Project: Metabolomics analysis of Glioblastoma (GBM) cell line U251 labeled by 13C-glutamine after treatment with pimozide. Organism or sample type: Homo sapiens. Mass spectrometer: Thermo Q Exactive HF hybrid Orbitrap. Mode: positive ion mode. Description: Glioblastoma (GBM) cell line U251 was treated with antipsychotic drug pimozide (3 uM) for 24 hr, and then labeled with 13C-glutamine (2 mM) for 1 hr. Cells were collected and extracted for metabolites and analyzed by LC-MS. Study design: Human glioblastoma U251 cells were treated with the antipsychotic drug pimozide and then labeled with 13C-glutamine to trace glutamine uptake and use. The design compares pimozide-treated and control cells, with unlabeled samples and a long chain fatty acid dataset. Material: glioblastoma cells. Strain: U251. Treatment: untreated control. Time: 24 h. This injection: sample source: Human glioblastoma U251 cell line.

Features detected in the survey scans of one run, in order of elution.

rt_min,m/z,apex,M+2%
5.91,540.300,3.4e5,-
5.91,524.306,3.3e5,-
5.91,510.289,2.6e5,-
5.91,480.278,2.5e5,-
5.91,267.058,2.5e5,-
5.91,602.335,2.0e5,-
5.91,529.302,1.8e5,-
5.91,414.232,1.8e5,-
5.91,378.211,1.7e5,-
5.91,484.273,1.7e5,-
5.91,131.672,1.7e5,-
5.91,412.252,1.6e5,-
5.91,396.221,1.5e5,-
5.92,637.351,2.5e5,-
5.92,404.227,2.4e5,-
5.92,554.312,1.6e5,-
5.92,154.083,3.6e5,-
5.92,598.341,2.0e5,-
5.92,246.041,1.5e5,-
5.92,283.032,1.5e5,-
5.92,528.300,5.1e5,-
5.92,318.190,2.8e5,-
5.92,176.065,2.7e5,-
5.92,542.316,2.2e5,-
5.92,87.093,1.6e5,-
5.93,230.024,1.5e5,-
5.93,192.068,9.1e5,-
5.93,406.242,3.4e5,-
5.93,410.237,2.6e5,-
5.93,199.063,2.6e5,-
5.93,568.331,2.4e5,-
5.93,398.237,1.9e5,-
5.93,426.232,1.6e5,-
5.94,130.086,3.4e5,-
5.94,214.050,2.0e5,-
5.94,319.221,1.6e5,-
5.94,422.237,2.1e5,-
5.94,378.247,1.8e5,-
5.95,454.264,8.7e5,-
5.95,466.263,6.8e5,-
5.95,512.306,4.1e5,-
5.95,394.242,3.8e5,-
5.95,494.295,3.2e5,-
5.95,586.341,2.3e5,-
5.95,452.283,2.0e5,-
5.95,229.103,1.8e5,-
5.95,348.200,1.8e5,-
5.95,364.232,1.6e5,-
5.95,508.310,1.6e5,-
5.95,496.273,1.5e5,-
5.95,776.414,1.1e6,-
5.95,241.154,5.5e5,-
5.95,468.279,4.1e5,-
5.95,448.253,2.2e5,-
5.95,332.205,1.9e5,-
5.96,457.138,2.9e5,-
5.96,215.139,1.7e5,-
5.97,271.115,2.5e5,-
5.98,345.151,2.3e5,-
5.98,287.089,1.7e5,-
5.98,169.069,1.8e5,-
5.98,285.130,1.6e5,-
5.98,150.055,1.2e6,-
5.98,307.753,3.6e5,-
6.00,249.061,3.5e5,-
6.00,112.050,2.7e5,-
6.00,159.091,8.9e5,-
6.00,146.060,7.0e5,-
6.00,144.081,3.8e5,-
6.00,258.108,2.7e5,-
6.00,409.186,7.6e5,-
6.00,132.081,3.1e5,-
6.00,329.156,2.6e5,-
6.00,361.125,2.0e5,-
6.00,453.221,1.7e5,-
6.00,170.060,1.6e5,-
6.00,130.065,3.5e5,-
6.00,160.075,2.0e5,-
6.01,147.113,4.5e5,-
6.01,160.095,1.5e5,-
6.01,227.079,8.0e5,-
6.01,365.228,1.5e5,-
6.01,140.068,3.7e5,-
6.02,119.083,2.6e5,-
6.04,614.497,2.1e5,-
6.04,101.071,1.0e6,-
6.04,418.242,1.7e5,-
6.04,175.086,6.2e5,-
6.05,454.264,9.0e5,-
6.05,614.334,1.5e5,-
6.05,69.070,1.2e6,-
6.05,380.227,8.2e5,-
6.05,466.263,8.0e5,-
6.05,392.227,7.6e5,-
6.05,438.268,7.3e5,-
6.05,528.300,6.0e5,-
6.05,512.306,5.1e5,-
6.05,450.269,4.7e5,-
6.05,468.279,4.6e5,-
6.05,524.306,4.4e5,-
6.05,540.300,4.0e5,-
6.05,376.232,3.9e5,-
6.05,436.253,3.6e5,-
6.05,494.295,3.4e5,-
6.05,448.253,3.1e5,-
6.05,542.316,2.9e5,-
6.05,353.191,2.8e5,-
6.05,510.289,2.7e5,-
6.05,422.237,2.5e5,-
6.05,586.341,2.5e5,-
6.05,478.263,2.4e5,-
6.05,568.330,2.4e5,-
6.05,362.216,2.3e5,-
6.05,602.336,2.3e5,-
6.05,452.283,1.9e5,-
6.05,462.268,1.7e5,-
6.05,598.341,1.6e5,-
6.05,350.191,3.8e5,-
6.05,408.221,1.7e5,-
6.05,87.093,1.7e5,-
6.05,584.324,1.6e5,-
6.05,189.086,2.7e5,-
6.05,420.258,2.5e5,-
6.05,176.065,3.1e5,-
6.05,154.084,2.4e5,-
6.05,506.294,2.3e5,-
6.05,279.159,1.9e5,-
6.05,580.330,1.5e5,-
6.06,480.278,2.7e5,-
6.06,522.289,1.8e5,-
6.06,508.310,1.7e5,-
6.06,224.114,1.8e5,-
6.06,484.273,1.6e5,-
6.06,486.290,1.5e5,-
6.06,257.186,1.2e6,-
6.06,273.048,4.0e5,-
6.06,257.053,3.5e5,-
6.06,257.074,2.9e5,-
6.06,467.265,2.0e5,-
6.06,526.321,1.6e5,-
6.07,381.187,6.2e5,-
6.07,404.227,2.3e5,-
6.07,332.206,1.8e5,-
6.07,300.745,1.6e5,-
6.08,138.074,8.0e5,-
6.08,241.079,7.9e5,-
6.08,439.268,2.2e5,-
6.08,393.226,2.0e5,-
6.08,451.268,1.6e5,-
6.08,205.154,1.5e5,-
6.09,364.232,1.6e5,-
6.10,139.050,8.1e5,-
6.10,260.053,3.5e5,-
6.10,244.079,8.2e5,-
6.10,222.097,3.7e5,-
6.11,204.086,4.9e5,-
6.11,186.076,1.8e5,-
6.11,178.053,2.1e5,-
6.12,329.156,3.2e5,-
6.12,403.193,1.7e5,-
6.12,299.089,1.5e5,-
6.12,163.053,4.9e5,-
6.12,175.057,3.3e5,-
6.12,361.125,2.6e5,-
6.12,345.129,1.7e5,-
6.12,271.115,3.5e5,-
6.12,345.151,3.1e5,-
6.12,285.130,2.0e5,-
6.12,269.136,1.9e5,-
6.12,373.124,1.6e5,-
6.12,357.151,1.5e5,-
6.13,283.115,1.6e5,-
6.13,88.021,1.0e6,7
6.13,287.089,2.4e5,-
6.14,186.112,5.8e5,-
6.14,136.022,3.2e5,-
6.15,223.107,1.0e6,-
6.16,224.128,9.3e5,-
6.16,178.086,2.7e5,-
6.16,377.228,2.1e5,-
6.16,194.022,1.7e5,-
6.16,106.049,1.5e5,-
6.16,105.056,1.5e5,-
6.16,472.220,3.3e5,-
6.16,484.220,2.4e5,-
6.16,61.011,2.4e5,-
6.16,203.102,2.3e5,-
6.16,530.262,1.8e5,-
6.16,412.199,1.7e5,-
6.16,468.224,1.7e5,-
6.17,102.055,7.5e5,-
6.17,410.183,2.8e5,-
6.17,398.183,2.8e5,-
6.17,172.040,1.6e5,-
6.17,456.224,3.3e5,-
6.17,146.165,2.7e5,-
6.17,365.227,2.4e5,-
6.17,381.225,2.1e5,-
6.17,421.254,1.9e5,-
6.18,540.805,2.3e5,-
6.18,87.026,1.6e5,-
6.18,138.055,4.1e5,-
6.18,349.116,1.9e5,-
6.18,61.028,1.2e6,-
6.18,132.077,1.9e5,-
6.19,215.139,2.9e5,-
6.19,540.303,3.9e5,-
6.19,170.117,2.7e5,-
6.20,280.263,3.4e5,-
6.20,354.212,2.1e5,-
6.20,121.101,1.6e5,-
6.20,292.175,2.4e5,-
6.20,324.201,2.3e5,-
6.20,152.093,1.8e5,-
6.20,278.159,4.3e5,-
6.20,101.059,2.7e5,-
6.20,266.160,1.7e5,-
6.20,131.070,1.6e5,-
6.20,366.210,1.5e5,-
6.21,162.058,4.1e5,-
6.21,192.069,2.7e5,-
6.21,280.175,1.6e5,-
6.21,352.196,3.5e5,-
6.21,145.097,1.6e5,-
6.22,137.096,1.6e5,-
6.22,282.279,4.7e5,-
6.22,340.196,3.1e5,-
6.22,415.164,2.3e5,-
6.22,426.233,1.7e5,-
6.22,130.050,3.0e5,-
6.22,376.341,1.8e5,-
6.22,135.066,1.7e5,-
6.22,134.044,1.6e5,-
6.22,174.058,2.4e5,-
6.23,146.027,4.2e5,-
6.23,153.076,1.5e5,-
6.23,164.037,6.1e5,-
6.23,176.055,5.2e5,-
6.23,205.081,3.1e5,-
6.23,177.102,1.6e5,-
6.25,117.102,2.2e5,-
6.25,182.081,1.7e5,-
6.25,127.086,1.6e5,-
6.26,237.087,3.9e5,-
6.26,279.685,2.3e5,-
6.26,200.175,4.8e5,-
6.26,367.171,5.5e5,-
6.26,203.081,9.6e5,-
6.27,155.118,3.8e5,-
6.27,175.086,2.6e5,-
6.27,459.369,2.4e5,-
6.27,230.188,2.3e5,-
6.28,309.591,7.2e5,-
6.28,148.096,1.8e5,-
6.29,83.060,1.7e5,-
6.31,201.069,1.5e5,-
6.31,134.117,1.1e6,-
6.32,189.123,1.6e5,-
6.32,150.077,7.8e5,-
6.32,613.156,7.1e5,15
6.32,269.976,1.5e5,-
6.32,618.173,3.2e5,-
6.33,146.092,3.8e5,-
6.33,124.075,2.9e5,-
6.34,134.060,8.1e5,-
6.34,102.091,3.0e5,-
6.34,163.110,3.8e5,-
6.34,167.048,8.4e5,-
6.34,180.086,2.7e5,-
6.34,410.237,2.1e5,-
6.35,198.097,2.4e5,-
6.35,414.232,2.1e5,-
6.35,377.227,1.6e5,-
6.35,122.081,6.2e5,-
6.35,165.065,4.2e5,-
6.35,119.083,2.8e5,-
6.35,334.185,2.4e5,-
6.35,424.253,2.2e5,-
6.35,398.237,2.2e5,-
6.35,271.074,2.1e5,-
6.35,186.112,1.9e5,-
6.35,393.224,1.8e5,-
6.36,131.081,6.5e5,-
6.36,452.248,2.6e5,-
6.36,203.052,1.9e5,-
6.36,219.026,1.7e5,-
6.36,235.165,5.0e5,-
6.36,184.073,1.2e6,-
6.36,380.227,3.1e5,-
6.36,436.252,2.1e5,-
6.36,514.285,2.0e5,-
6.36,466.263,1.8e5,-
6.36,396.221,1.8e5,-
6.36,205.118,1.6e5,-
6.36,262.050,1.5e5,-
6.36,381.224,1.5e5,-
6.36,80.948,1.5e5,-
6.37,70.065,5.6e5,-
6.37,378.211,4.2e5,-
6.37,454.263,2.6e5,-
6.37,294.154,2.4e5,-
6.37,348.200,2.1e5,-
6.37,408.222,1.6e5,-
6.37,366.211,4.3e5,-
6.37,476.393,2.3e5,-
6.37,392.226,2.3e5,-
6.37,362.216,2.1e5,-
6.37,365.227,1.9e5,-
6.37,131.070,1.6e5,-
6.37,301.110,1.5e5,-
6.37,140.068,5.7e5,-
6.37,440.248,3.9e5,-
6.37,156.042,3.3e5,-
6.37,162.050,2.4e5,-
6.37,114.055,1.7e5,-
6.38,222.097,2.1e5,-
6.38,203.138,3.9e5,-
6.38,360.300,3.6e5,-
6.38,170.117,1.5e5,-
6.39,204.086,3.8e5,-
6.39,186.076,1.7e5,-
6.40,337.160,2.4e5,-
6.40,115.716,1.6e5,-
6.40,364.195,4.1e5,-
6.40,158.092,1.7e5,-
6.40,116.425,1.6e5,-
6.41,512.269,2.3e5,-
6.41,496.273,3.2e5,-
6.41,508.275,1.6e5,-
6.41,404.226,1.5e5,-
6.41,450.232,3.7e5,-
6.41,76.076,2.0e5,-
6.41,150.077,1.9e5,-
6.42,117.068,1.3e6,-
6.42,422.237,4.9e5,-
6.42,90.091,3.6e5,-
6.42,129.102,3.5e5,-
6.42,478.263,2.1e5,-
6.42,123.091,5.0e5,-
6.42,241.167,4.0e5,-
6.42,256.081,2.0e5,-
6.42,194.048,9.6e5,-
6.42,146.165,3.9e5,-
6.42,159.043,3.7e5,-
6.42,143.069,3.0e5,-
6.42,203.223,2.3e5,-
6.42,179.140,2.3e5,-
6.43,138.052,1.2e6,-
6.43,438.233,5.2e5,-
6.43,122.084,4.6e5,-
6.43,160.034,3.6e5,-
6.43,199.064,2.3e5,-
6.43,434.237,3.1e5,-
6.43,562.408,2.2e5,-
6.43,120.102,9.0e5,-
6.44,174.123,9.0e5,-
6.44,229.154,6.7e5,-
6.44,376.195,4.3e5,-
6.44,133.124,2.8e5,-
6.44,390.211,2.2e5,-
6.44,80.948,1.7e5,-
6.45,180.105,3.1e5,-
6.45,336.201,2.1e5,-
6.45,151.097,1.7e5,-
6.45,335.144,2.0e5,-
6.45,115.075,1.7e5,-
6.46,282.279,2.5e5,-
6.46,305.133,1.8e5,-
6.46,322.185,1.6e5,-
6.46,352.195,2.0e5,-
6.46,111.080,1.9e5,-
6.46,99.044,1.7e5,-
6.46,340.196,1.6e5,-
6.46,280.263,1.5e5,-
6.46,192.123,1.7e5,-
6.47,112.050,9.4e5,-
6.47,220.081,9.3e5,-
6.47,130.050,5.2e5,-
6.47,190.071,5.5e5,-
6.47,144.102,2.5e5,-
6.47,156.102,1.5e5,-
6.48,74.071,2.0e5,-
6.48,261.144,5.4e5,-
6.48,61.028,9.6e5,-
6.48,69.045,9.5e5,-
6.48,172.119,3.4e5,-
6.49,183.086,2.1e5,-
6.50,255.097,3.4e5,-
6.50,141.066,5.1e5,-
6.50,258.108,3.0e5,-
6.51,714.066,3.0e5,-
6.51,457.111,1.6e5,-
6.51,710.067,1.6e5,-
6.51,60.057,5.6e5,-
6.51,118.117,1.9e5,-
6.52,155.087,7.6e5,-
6.52,74.060,3.2e5,-
6.54,716.058,1.7e5,-
6.56,161.092,4.4e5,-
6.56,69.045,1.6e5,-
